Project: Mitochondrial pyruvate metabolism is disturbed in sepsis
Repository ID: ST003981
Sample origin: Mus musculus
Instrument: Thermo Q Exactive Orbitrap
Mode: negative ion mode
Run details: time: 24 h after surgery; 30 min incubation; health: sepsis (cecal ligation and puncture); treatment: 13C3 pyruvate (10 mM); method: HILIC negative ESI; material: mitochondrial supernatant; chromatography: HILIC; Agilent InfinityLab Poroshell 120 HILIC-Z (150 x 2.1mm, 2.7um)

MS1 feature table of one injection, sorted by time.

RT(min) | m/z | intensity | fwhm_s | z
15.67 | 99.045 | 1.8e6 | 32 | -
15.70 | 273.181 | 4.5e5 | 52 | -
15.72 | 147.030 | 1.2e6 | 12 | -
15.73 | 286.237 | 6.7e5 | 58 | -
15.74 | 125.061 | 3.0e6 | 37 | -
15.74 | 239.079 | 3.9e5 | 19 | -
15.74 | 79.019 | 3.1e5 | 33 | -
15.75 | 121.029 | 3.8e6 | 83 | -
15.75 | 226.072 | 2.4e6 | 29 | -
15.83 | 100.934 | 7.4e6 | 10 | -
15.84 | 156.103 | 5.7e6 | 229 | -
15.85 | 161.009 | 3.6e5 | 20 | -
15.89 | 173.009 | 3.3e6 | 22 | 1
15.89 | 101.061 | 8.1e5 | 65 | -
15.99 | 156.103 | 6.3e6 | 87 | -
16.10 | 100.934 | 7.6e6 | 9 | -
16.20 | 99.082 | 7.8e5 | 59 | -
16.21 | 131.071 | 1.9e6 | 49 | -
16.24 | 368.152 | 4.3e5 | 378 | -
16.28 | 100.934 | 7.7e6 | 18 | -
16.29 | 172.098 | 9.0e6 | 39 | -
16.29 | 270.134 | 2.9e6 | 59 | 1
16.29 | 128.108 | 3.8e5 | 40 | -
16.31 | 246.980 | 3.2e5 | 140 | -
16.32 | 147.030 | 1.2e6 | 48 | -
16.32 | 173.101 | 8.1e5 | 37 | -
16.36 | 175.061 | 5.4e6 | 6 | -
16.37 | 271.202 | 4.2e5 | 72 | -
16.51 | 100.934 | 7.7e6 | 3 | -
16.51 | 198.113 | 1.7e6 | 69 | -
16.51 | 239.089 | 6.6e5 | 37 | -
16.51 | 151.040 | 6.5e5 | 199 | -
16.51 | 300.107 | 5.3e5 | 29 | -
16.52 | 369.274 | 5.2e5 | 54 | -
16.54 | 100.934 | 7.9e6 | 2 | -
16.54 | 237.074 | 3.1e5 | 35 | -
16.56 | 288.180 | 3.3e6 | 100 | 1
16.59 | 353.160 | 3.7e5 | 228 | -
16.61 | 111.081 | 5.7e6 | 40 | -
16.64 | 225.132 | 4.3e5 | 45 | -
16.65 | 191.019 | 4.8e6 | 48 | 1
16.66 | 100.934 | 7.4e6 | 16 | -
16.66 | 112.085 | 4.5e5 | 38 | -
16.71 | 160.106 | 3.7e6 | 42 | 1
16.71 | 241.105 | 7.1e5 | 43 | -
16.71 | 226.072 | 5.1e5 | 4 | -
16.73 | 224.129 | 3.4e6 | 44 | -
16.73 | 260.105 | 4.7e5 | 44 | -
16.76 | 125.024 | 8.1e5 | 65 | -
16.77 | 226.072 | 4.6e5 | 40 | -
16.78 | 258.134 | 2.1e6 | 42 | -
16.79 | 97.029 | 1.1e6 | 37 | -
16.82 | 147.030 | 9.6e5 | 9 | -
16.88 | 100.934 | 7.4e6 | 5 | -
16.90 | 352.156 | 2.5e6 | 390 | -
16.94 | 100.934 | 7.3e6 | 3 | -
16.94 | 115.040 | 5.4e6 | 30 | -
16.98 | 225.061 | 7.1e5 | 25 | -
16.99 | 147.030 | 1.1e6 | 9 | -
17.00 | 181.009 | 5.0e5 | 344 | -
17.01 | 165.041 | 1.5e6 | 23 | -
17.02 | 142.124 | 1.5e6 | 149 | -
17.03 | 100.934 | 7.6e6 | 4 | -
17.03 | 147.030 | 9.7e5 | 6 | -
17.10 | 100.934 | 7.9e6 | 9 | -
17.13 | 284.113 | 9.2e5 | 36 | -
17.16 | 144.067 | 5.5e6 | 19 | -
17.16 | 145.087 | 4.6e6 | 10 | -
17.18 | 147.030 | 1.0e6 | 7 | -
17.23 | 226.069 | 8.3e5 | 36 | -
17.24 | 100.934 | 7.3e6 | 6 | -
17.24 | 147.030 | 9.0e5 | 2 | -
17.27 | 286.238 | 4.0e5 | 52 | -
17.28 | 145.087 | 7.2e6 | 7 | -
17.29 | 170.082 | 6.6e6 | 14 | -
17.29 | 115.040 | 4.1e6 | 6 | -
17.29 | 116.930 | 5.7e5 | 3 | -
17.29 | 87.046 | 4.5e5 | 2 | -
17.31 | 87.044 | 6.8e5 | 3 | -
17.31 | 116.927 | 4.4e5 | 3 | -
17.33 | 100.934 | 8.2e6 | 3 | -
17.33 | 159.030 | 2.6e6 | 17 | -
17.33 | 147.030 | 1.0e6 | 19 | -
17.34 | 144.067 | 6.0e6 | 16 | -
17.37 | 100.934 | 7.5e6 | 3 | -
17.38 | 145.087 | 7.8e6 | 6 | -
17.44 | 170.082 | 8.7e6 | 27 | 1
17.45 | 286.128 | 1.2e6 | 48 | -
17.49 | 146.090 | 8.2e5 | 41 | -
17.53 | 100.934 | 7.7e6 | 3 | -
17.54 | 282.097 | 8.5e5 | 30 | -
17.69 | 147.030 | 9.4e5 | 10 | -
17.70 | 180.103 | 8.5e5 | 65 | -
17.71 | 138.092 | 3.3e5 | 59 | -
17.72 | 175.097 | 6.8e6 | 46 | 1
17.72 | 165.019 | 2.0e6 | 22 | -
17.72 | 143.108 | 3.6e6 | 40 | -
17.72 | 159.066 | 1.4e6 | 64 | -
17.75 | 147.030 | 8.5e5 | 3 | -
17.78 | 144.111 | 3.4e5 | 32 | -
17.79 | 187.097 | 4.4e6 | 41 | -
17.79 | 167.035 | 1.2e6 | 29 | 1
17.79 | 274.165 | 1.2e6 | 66 | -
17.83 | 286.165 | 2.4e6 | 60 | 1
17.83 | 147.030 | 9.7e5 | 5 | -
17.83 | 303.191 | 4.7e5 | 68 | -
17.83 | 238.071 | 4.5e5 | 30 | -
17.83 | 188.101 | 4.3e5 | 37 | -
17.86 | 182.118 | 1.5e6 | 57 | -
17.86 | 236.092 | 5.3e5 | 44 | -
17.91 | 147.030 | 9.1e5 | 3 | -
17.93 | 128.108 | 8.5e5 | 41 | -
17.94 | 157.051 | 1.5e6 | 36 | -
17.97 | 147.030 | 8.7e5 | 3 | -
18.02 | 205.035 | 3.6e5 | 27 | -
18.06 | 154.124 | 3.1e5 | 54 | -
18.10 | 243.123 | 4.1e5 | 45 | -
18.14 | 147.030 | 1.0e6 | 10 | -
18.22 | 147.030 | 8.6e5 | 2 | -
18.27 | 243.171 | 3.5e5 | 65 | -
18.34 | 195.150 | 6.2e5 | 46 | -
18.37 | 137.024 | 1.3e6 | 32 | -
18.39 | 147.030 | 1.0e6 | 15 | -
18.48 | 157.087 | 6.9e6 | 36 | -
18.53 | 228.087 | 5.9e5 | 57 | -
18.54 | 147.030 | 9.3e5 | 4 | -
18.54 | 99.006 | 5.1e5 | 184 | -
18.54 | 219.087 | 4.6e5 | 26 | -
18.69 | 186.113 | 4.3e6 | 47 | 1
18.69 | 154.051 | 1.3e6 | 28 | -
18.69 | 147.030 | 1.1e6 | 10 | -
18.69 | 230.139 | 8.1e5 | 37 | -
18.69 | 231.087 | 4.8e5 | 26 | -
18.69 | 203.092 | 3.4e5 | 47 | -
18.78 | 155.002 | 5.8e6 | 249 | -
18.79 | 147.030 | 1.2e6 | 10 | -
18.83 | 282.170 | 3.6e5 | 52 | -
18.96 | 141.019 | 4.2e5 | 17 | -
19.01 | 212.092 | 1.1e6 | 138 | -
19.01 | 147.030 | 1.1e6 | 9 | -
19.01 | 185.043 | 3.1e5 | 169 | -
19.03 | 273.181 | 3.7e5 | 94 | -
19.06 | 131.046 | 5.1e5 | 51 | -
19.06 | 260.186 | 3.8e5 | 73 | -
19.09 | 115.040 | 4.2e6 | 113 | -
19.09 | 169.017 | 1.4e6 | 244 | -
19.10 | 178.087 | 1.5e6 | 47 | -
19.10 | 169.012 | 3.5e5 | 170 | -
19.13 | 147.030 | 1.2e6 | 8 | -
19.13 | 296.185 | 6.1e5 | 83 | -
19.13 | 225.160 | 5.0e5 | 38 | -
19.16 | 100.934 | 8.1e6 | 98 | -
19.17 | 221.139 | 3.8e5 | 69 | -
19.23 | 147.030 | 1.0e6 | 3 | -
19.30 | 141.018 | 4.1e5 | 5 | -
19.31 | 147.030 | 1.1e6 | 5 | -
19.34 | 239.089 | 3.6e5 | 38 | -
19.35 | 172.070 | 3.7e5 | 28 | -
19.37 | 158.090 | 9.3e5 | 52 | -
19.38 | 169.062 | 8.8e5 | 30 | -
19.39 | 171.066 | 4.2e6 | 31 | -
19.39 | 260.149 | 1.2e6 | 69 | -
19.40 | 99.082 | 1.3e6 | 31 | -
19.40 | 147.030 | 1.0e6 | 3 | -
19.40 | 285.181 | 5.7e5 | 54 | -
19.45 | 239.139 | 1.3e6 | 36 | -
19.46 | 282.133 | 5.6e5 | 34 | -
19.46 | 353.160 | 3.5e5 | 38 | -
19.50 | 103.040 | 5.6e6 | 244 | -
19.50 | 147.030 | 1.2e6 | 6 | -
19.50 | 240.087 | 7.6e5 | 31 | -
19.50 | 163.040 | 7.6e5 | 31 | -
19.53 | 147.030 | 1.2e6 | 6 | -
19.54 | 172.098 | 5.1e6 | 133 | -
19.58 | 173.101 | 4.5e5 | 37 | -
19.63 | 199.097 | 5.1e5 | 45 | -
19.64 | 222.149 | 5.8e5 | 98 | -
19.70 | 187.097 | 6.0e6 | 27 | 1
19.70 | 147.030 | 1.2e6 | 6 | -
19.70 | 286.237 | 8.7e5 | 56 | 1
19.70 | 203.128 | 6.2e5 | 76 | -
19.78 | 135.045 | 5.5e6 | 21 | 1
19.79 | 97.066 | 3.9e5 | 34 | -
19.81 | 147.030 | 1.2e6 | 4 | -
19.83 | 195.100 | 6.8e5 | 26 | -
19.87 | 147.030 | 1.1e6 | 3 | -
19.87 | 300.216 | 3.9e5 | 55 | -
19.93 | 252.087 | 4.4e5 | 24 | -
19.94 | 250.108 | 4.9e6 | 33 | 1
19.94 | 171.103 | 4.6e6 | 38 | 1
19.96 | 147.030 | 1.1e6 | 5 | -
19.96 | 141.019 | 4.9e5 | 13 | -
20.00 | 187.117 | 3.9e5 | 32 | -
20.02 | 186.113 | 4.1e6 | 34 | -
20.02 | 185.129 | 4.3e5 | 45 | -
20.07 | 147.030 | 1.2e6 | 5 | -
20.07 | 100.077 | 4.8e5 | 26 | -
20.12 | 214.108 | 2.8e6 | 48 | -
20.12 | 169.087 | 1.7e6 | 102 | -
20.12 | 147.041 | 1.5e6 | 22 | -
